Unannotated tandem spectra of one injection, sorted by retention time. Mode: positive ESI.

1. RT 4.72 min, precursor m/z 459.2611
large: [99.0449 133.1019 143.1035 149.0725 151.1097 153.1361 160.1267 171.1024 189.1146 219.1671 225.1480 227.1256 233.0834 245.1396 253.1431 254.1460 271.1565 279.1357 283.1602 361.2759 378.2739 387.1485 408.2952 423.2297 431.2935 441.2489 442.2531 459.2620]

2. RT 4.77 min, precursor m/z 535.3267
small: [108.0165 153.0911 184.1303 187.0958 203.1346 215.1458 247.1507 364.2025 374.1971 515.2434 516.2943]
large: [125.0931 165.0906 179.1090 184.0723 191.1182 249.1441 277.1770 279.1625 371.1853 377.1905 377.2272 419.2411 518.3253 519.3223 533.3034 533.3841 535.3214]

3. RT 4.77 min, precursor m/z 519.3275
small: [109.1058 123.0567 132.1000 191.1380 219.1013 225.1500 227.1686 233.0652 234.1764 235.1007 238.1702 277.1873 289.1604 292.1992 305.1355 329.2563 343.2306 357.1114 360.2267 365.1152 365.1913 401.2153 431.2131 487.2771 509.3297 517.2639]
large: [517.3134 519.3243]

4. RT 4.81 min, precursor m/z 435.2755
small: [81.0716 105.0713 119.0998 121.0412 125.0601 143.0890 189.1016 209.1180 217.1168 221.1141 227.1374 233.1103 268.1682 282.1136 294.1539 308.2019 315.1207 316.1361 357.1653 359.2156 416.2402 419.2260 428.2793 432.2448]
large: [139.0504 173.1395 433.2539 435.2768]

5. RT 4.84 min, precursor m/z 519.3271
small: [79.0547 119.0848 125.0604 205.1246 247.0394 289.1383 293.2263]
large: [99.0823 109.1002 151.1197 175.1082 217.1232 267.1263 305.1371 308.1921 327.6880 345.2036 369.1620 377.1932 383.2406 420.2107 421.3967 473.3054 487.3326 516.3289 517.2545 517.3117 519.3340]

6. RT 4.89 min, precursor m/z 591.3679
small: [133.1003 193.1289 199.1390 221.1971 245.1414 292.1968 317.1674 377.1891 387.2309 399.2343 406.7231 439.2684 468.7620 537.3563 553.3611 555.3507 589.3404 589.4001 591.3647]
large: [189.1109 199.1024 227.1290 231.1427 361.2152 387.2007 397.2180 557.2969 589.3237]

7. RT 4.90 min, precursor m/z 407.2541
small: [83.0489 101.0592 111.0432 133.1013 141.1308 143.0679 153.1264 163.1169 167.1087 194.1185 209.1543 215.1235 266.2156 271.1447 291.1973 295.2212 310.2477 323.1471 355.2241 369.2307 371.2693 371.3461 390.2453 391.2488]
large: [121.0414 168.8665 389.2445 407.2553]

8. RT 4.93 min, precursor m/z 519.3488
large: [96.0569 107.0897 109.1001 125.0979 143.1083 151.0746 187.1130 211.0247 213.1087 217.1430 225.1152 233.0749 245.1335 249.1480 267.1977 277.1423 285.2104 290.2294 329.2361 359.2396 383.2363 461.2944 464.2890 501.3361 516.3422 517.2452 517.2805 517.3191]

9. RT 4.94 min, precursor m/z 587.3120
large: [96.0940 105.0857 127.0794 163.1142 176.0950 199.1139 200.1071 227.1296 228.1342 229.1369 245.1421 266.1472 277.1837 335.1925 341.2428 349.1951 351.2291 397.2236 413.2135 424.2029 526.2981 567.2715 569.2972 570.3338 571.3627 584.3129 585.3159 587.3054]

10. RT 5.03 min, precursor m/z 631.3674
large: [104.0735 124.1199 125.0967 135.0789 211.1837 213.1155 227.1266 234.1520 245.1396 265.1416 281.1914 291.1630 301.1683 311.1967 387.1994 399.2441 401.2376 415.2323 427.2485 427.2870 445.2399 453.2539 454.2383 595.3431 611.3418 613.3248 616.3696 629.2919]

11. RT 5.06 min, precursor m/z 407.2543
small: [93.0687 101.0582 112.0905 113.0561 115.0383 119.0866 125.0912 157.1317 193.1564 201.0995 202.1146 225.1387 231.0849 233.1116 244.0833 251.1575 252.2003 253.1895 299.2617 371.1762 371.2568 389.1567 405.2310 405.2646]
large: [121.0398 389.2432 390.2448 407.2544]

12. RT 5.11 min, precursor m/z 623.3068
small: [129.0600 193.0871 193.1605 227.1270 231.0787 249.1055 269.9482 283.1679 317.2201 335.2186 337.1074 375.1808 397.1763 415.2368 435.1913 442.2256 442.2633 453.1387 469.2591 494.2707 503.2992 589.3615 602.8175 605.3433 620.3834 621.3474 621.3837]
large: [623.3032]

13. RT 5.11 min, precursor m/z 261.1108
small: [109.0520 165.1344 218.1036 221.0368 233.8904 245.0705]
large: [99.0800 107.0799 110.9715 111.0471 153.0200 174.1523 179.1094 181.1219 193.0871 207.1425 209.1133 220.1022 244.1579 261.1108]

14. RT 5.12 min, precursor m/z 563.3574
small: [93.0687 105.0732 113.0624 171.0858 183.1160 191.1438 211.1250 227.1240 249.1118 267.1969 273.1214 289.1802 343.2220 346.2374 403.2638 409.2164 413.2043 481.3091 482.2620 501.2596 509.3241 525.3122]
large: [229.1453 319.1549 447.2671 543.3198 561.3394 563.3517]

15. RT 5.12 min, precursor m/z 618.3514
large: [97.0998 100.0477 135.1226 145.1113 155.1087 167.0670 193.0843 243.1259 245.1422 261.1378 345.0711 349.2045 373.2216 401.2667 403.2278 415.2456 417.2185 419.2419 425.2344 443.2481 456.2471 461.2461 470.2413 601.3379 615.2859 615.3505 616.3385 616.3710]

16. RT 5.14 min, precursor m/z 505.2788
small: [84.0443 97.1018 101.0642 109.1061 125.0577 135.1226 139.1101 143.1055 211.1059 215.1783 222.0980 261.1443 273.1248 319.1734 349.1933 388.1750 487.3336 502.2882]
large: [229.1363 267.1579 317.1712 318.1750 333.2126 389.2381 416.1910 503.2961 503.3325 505.2748]

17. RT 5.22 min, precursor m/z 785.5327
small: [133.1012 149.0971 187.1132 211.2072 219.1055 227.1399 232.1069 239.9420 241.1466 268.2103 270.2662 293.2162 303.1472 324.2293 357.1887 438.1994 438.2286 457.2703 484.2207 493.2459 583.2617 648.8808 781.3759 783.4164]
large: [268.2638 269.2675 371.3269 372.3329]

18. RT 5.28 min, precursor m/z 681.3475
large: [123.0814 141.1257 159.1151 164.1048 184.0742 217.1490 231.1532 265.1211 289.1539 305.1329 310.1662 337.2148 367.2145 381.2305 405.2542 416.2279 451.1870 453.2583 481.3259 485.2848 508.2980 623.3350 664.3305 664.4332 679.3356 679.3961 679.4511 681.3417]

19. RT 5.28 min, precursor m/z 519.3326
small: [93.0707 135.1158 139.0773 171.1176 194.0847 201.1335 232.1791 262.1076 263.2244 265.1211 289.1443 307.1608 327.2418 355.2445 361.2478 377.2283 385.2773 473.2522 484.3006 485.3039 503.3142]
large: [362.1807 404.1645 475.2992 483.3170 517.2825 517.3112 519.3297]

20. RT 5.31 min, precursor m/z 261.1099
small: [131.0860 145.1210 151.1291 153.1063 165.1678 169.1558 181.0765 182.1258 207.1712 208.1786 243.2471]
large: [197.1149 231.0910 243.1944 261.1085]

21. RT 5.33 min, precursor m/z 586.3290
small: [174.0419 191.0613 230.1050 267.1384 272.2171 277.2144 339.1812 411.2454 453.2787 584.3596]
large: [125.0966 189.1201 227.1285 241.1409 245.1390 247.1762 331.2256 369.2167 387.2397 401.2486 402.2607 415.2340 425.2591 429.2492 551.3211 553.3325 567.3164 571.3480]

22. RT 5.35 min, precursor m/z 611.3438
large: [119.0871 121.0436 127.1057 169.0986 195.1370 209.1542 213.1087 213.1582 215.1144 223.2178 227.1257 233.1900 307.1633 337.2065 338.1047 351.2311 352.1872 409.2126 421.2675 457.2719 478.1849 529.2784 567.3335 591.3129 609.2778 609.3377 609.3719 611.3383]

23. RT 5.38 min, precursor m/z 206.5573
small: [78.1044 124.0860 135.0805 179.0022 188.1458 189.0729]
large: [85.0585 105.0329 106.0362 149.0499 149.9947 160.9875 161.1152 195.0534]

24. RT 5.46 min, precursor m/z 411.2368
small: [86.0979 107.0854 123.0947 125.0957 138.1022 139.0751 143.0724 149.0992 153.0572 183.1136 201.0206 201.1359 205.1171 209.1194 217.1433 241.1834 249.1939 250.0717 274.7963 275.2025 295.1248 351.2025 357.2218 361.2740 395.2939 403.1564 409.2630]
large: [411.2380]

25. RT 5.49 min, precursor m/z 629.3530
large: [125.0641 163.1157 171.1290 189.1116 199.1270 209.1232 226.7766 227.1257 228.1312 283.1474 289.2023 331.1843 351.2161 387.2339 388.2417 403.2208 423.2375 425.2503 441.2520 455.2600 503.3049 529.2851 559.8663 593.3290 595.3384 611.3266 612.3693 614.3692]

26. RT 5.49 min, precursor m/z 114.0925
small: [114.1133]
large: [114.0916]

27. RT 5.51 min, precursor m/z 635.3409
small: [125.0556 127.0747 133.1026 139.0446 142.9414 147.1191 193.1289 193.1538 211.1286 219.1817 283.1114 325.1580 351.1876 353.1796 401.2234 410.2183 585.3544 633.4047 633.4218]
large: [227.1264 249.1090 337.1015 447.2513 600.3469 632.3152 632.3499 633.3602 635.3411]

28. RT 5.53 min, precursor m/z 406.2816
small: [135.0813 172.0984 201.1169 369.1884]
large: [107.0844 125.0847 143.0749 145.1045 181.1170 189.1102 191.1333 199.1026 201.1494 218.1159 219.2026 222.0927 225.0704 227.0616 227.1309 228.1347 245.1379 246.1447 259.0926 309.2205 371.2448 372.2445 389.2343 404.2459]

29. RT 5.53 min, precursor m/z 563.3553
small: [85.0658 111.0558 132.0388 149.0604 173.1005 182.1503 246.1479 260.1322 263.1699 346.2457 351.2290 373.2233 374.2194 407.2458 413.3069 415.2460 421.2512 441.2557 483.3616 549.3378]
large: [227.1308 243.1750 399.2382 401.2308 447.3381 543.3099 561.3333 563.3545]

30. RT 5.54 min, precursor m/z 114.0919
small: [93.4670]
large: [114.0916]

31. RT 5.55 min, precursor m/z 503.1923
small: [101.0605 109.1048 111.0013 127.1131 153.0944 160.1244 183.1071 207.2119 223.1149 235.0775 293.1001 295.1903 307.1615 313.1447 315.1602 317.1857 352.2265 385.2234 467.3454 471.3879 485.2991]
large: [149.0601 150.0644 193.0862 243.1391 337.1325 501.2800 501.3221]

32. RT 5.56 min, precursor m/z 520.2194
small: [99.0407 109.0981 125.0970 165.0923 175.1055 183.1015 194.1629 209.1399 231.1249 259.1504 260.1356 293.1022 331.2267 337.1309 355.2115 365.2313 368.1906]
large: [143.1060 149.0596 150.0650 193.0833 228.1313 293.2126 360.2746 361.2745 517.2817 517.3392 518.3425]

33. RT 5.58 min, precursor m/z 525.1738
small: [97.0648 116.0316 123.1161 143.1082 149.1333 165.0452 175.1089 184.0755 185.0754 193.1179 197.0817 203.1241 217.0378 217.1434 227.1365 245.0710 259.1790 260.1642 267.1603 281.1814 317.2093 323.2230 339.1195 365.2302 369.2609 385.2816 523.3184]
large: [525.1727]

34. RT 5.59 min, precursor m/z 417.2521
large: [97.1020 109.0996 110.1029 125.0966 135.0743 153.0917 165.1296 211.0650 217.0818 227.1252 229.1449 235.1321 237.1151 245.1423 246.1508 273.0957 274.0839 283.1519 291.2310 311.1318 314.2095 318.2111 353.6552 383.2166 399.2382 400.2436 401.3114 415.2361]

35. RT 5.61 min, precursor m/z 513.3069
large: [97.1037 101.0562 107.0832 127.0790 169.1223 189.0680 205.0868 213.1093 219.0487 219.1018 221.1849 225.1206 231.1302 249.1495 258.2777 275.1262 277.1747 293.2049 329.2064 347.2312 348.2116 430.3213 451.2374 475.3860 495.2923 501.7502 505.7819 511.3322]

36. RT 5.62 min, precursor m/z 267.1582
small: [131.0791 167.1778 175.1103 189.1228 209.1163 221.1583 224.2013 233.1936 248.2106 249.1842 251.1559 251.1974 265.1469]
large: [197.0936 231.1454 267.1560]

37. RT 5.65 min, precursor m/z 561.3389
large: [91.0568 110.1049 125.0955 159.0725 189.1121 235.1327 238.1434 244.1116 245.1385 305.1599 313.1865 329.2177 331.1645 365.1992 377.2227 400.1989 400.7170 417.1957 417.2449 420.1911 421.2518 430.2516 436.2413 480.8120 541.3465 558.4008 559.3244 561.3386]

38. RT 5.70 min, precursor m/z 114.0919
large: [114.0924]

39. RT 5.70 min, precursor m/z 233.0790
small: [116.0642 155.0699 189.0992 217.1941]
large: [233.0787]

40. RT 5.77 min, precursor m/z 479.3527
small: [101.0599 109.0995 113.0938 163.0752 173.0969 183.0994 191.1433 209.1560 233.0834 233.1047 239.1638 296.2457 298.2966 315.2396 345.1812 371.2287 382.1902 387.2015 409.3078 413.2739 459.2838 459.3452 461.3133 462.3353]
large: [296.2918 297.2953 477.3101 479.3484]

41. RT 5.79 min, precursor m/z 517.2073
small: [95.0853 105.0369 107.0503 146.0870 183.1188 184.0768 193.0553 193.1231 193.1702 194.1008 213.1035 245.1922 255.1102 279.2009 311.2262 313.1791 326.1388 405.1899 461.3448 489.8005 495.2322 499.3331 515.2854 515.3244 515.3748]
large: [149.0594 193.0862 307.1151]

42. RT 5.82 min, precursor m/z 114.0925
small: [114.0368]
large: [114.0921]

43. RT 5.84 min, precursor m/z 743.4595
small: [83.0887 127.0747 163.1318 171.1063 260.0805 273.1877 294.2155 399.2436 413.2351 443.2268 475.2324 537.3279 565.7998 707.4301 710.4399 725.4583 727.5038 740.3744 740.4438 741.4758]
large: [227.1279 245.1384 397.2187 415.2377 416.2264 437.2540 709.4586 741.4235]

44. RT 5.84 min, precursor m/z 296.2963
small: [159.1302 163.1471 179.1443 189.1094 189.1340 251.1878 255.9062 259.2109 276.2839 277.7190 279.1446 288.7755 291.1934]
large: [111.0829 124.0400 125.1180 151.1096 175.1236 209.1511 245.0708 277.2166 279.2278 296.2931]

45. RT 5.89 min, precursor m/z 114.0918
small: [97.0704]
large: [114.0908]

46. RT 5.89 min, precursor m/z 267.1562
small: [97.0979 165.9749 176.1131 179.1495 189.1256 199.1669 203.1720 209.0962 232.2640 249.2178 250.1093 251.1244 251.2002]
large: [83.0650 125.0889 133.0565 147.1238 155.1095 181.1247 207.2114 232.2245 247.1670 248.7411 249.2015 249.3131 267.1560]

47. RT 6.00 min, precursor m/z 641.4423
large: [107.0505 125.1003 133.0842 137.1318 138.1399 189.1286 189.1615 191.1387 211.1122 211.1301 213.1191 215.1028 229.1543 267.1779 275.2026 281.1828 313.1796 313.2184 327.1938 417.3057 417.3342 435.3312 491.2700 605.4229 623.4302 624.4313 639.4033 641.4391]

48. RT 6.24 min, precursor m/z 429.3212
small: [95.0481 111.0427 127.0743 153.1355 165.0966 170.0711 179.1144 184.1060 199.0259 213.1263 215.1779 218.1915 223.0781 239.0716 275.1554 287.1423 297.0085 314.2154 345.2111 404.1354 413.3128]
large: [105.0730 121.0919 131.0903 161.1028 313.2031 324.3243 429.3224]

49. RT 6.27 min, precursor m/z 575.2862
small: [89.0634 155.1063 165.0874 177.1189 178.1115 191.0928 199.1304 215.0470 227.1187 239.0814 245.1379 247.2070 279.1643 283.1647 295.1827 295.2204 301.1419 308.2157 368.1897 371.2146 433.3383 451.2223 455.3425 495.3850 537.3636 557.3372 573.3962]
large: [575.2838]

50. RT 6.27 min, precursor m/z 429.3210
small: [109.1061 165.0833 176.0973 180.0730 184.0741 195.1348 207.0566 227.0941 233.1298 233.1846 247.2077 251.1781 257.1053 257.2139 270.1807 271.0587 277.2113 297.0676 297.1568 337.2440 345.2563 357.2742 383.3837 396.2999 410.1719 413.2712 414.2637]
large: [429.3146]

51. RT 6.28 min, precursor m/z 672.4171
large: [89.0588 131.0705 133.0866 155.1063 165.0949 177.1108 178.1180 221.1373 224.2074 235.0952 247.2049 291.2292 292.2359 298.1670 309.1891 317.2558 335.2554 342.1845 355.2316 371.2246 407.2139 431.7562 451.2207 451.3201 485.3384 655.4333 670.4291 670.5062]

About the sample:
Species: Homo sapiens
Mass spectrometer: maXis
Preparation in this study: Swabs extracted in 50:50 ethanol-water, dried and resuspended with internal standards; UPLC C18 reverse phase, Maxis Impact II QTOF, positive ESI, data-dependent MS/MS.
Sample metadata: material: skin swab, chest; time: Week 11; method: reverse phase C18, positive ESI, Maxis Impact II; clinical group: healthy
Study: Lululemon clothes study
Keywords: clothes, beauty
Repository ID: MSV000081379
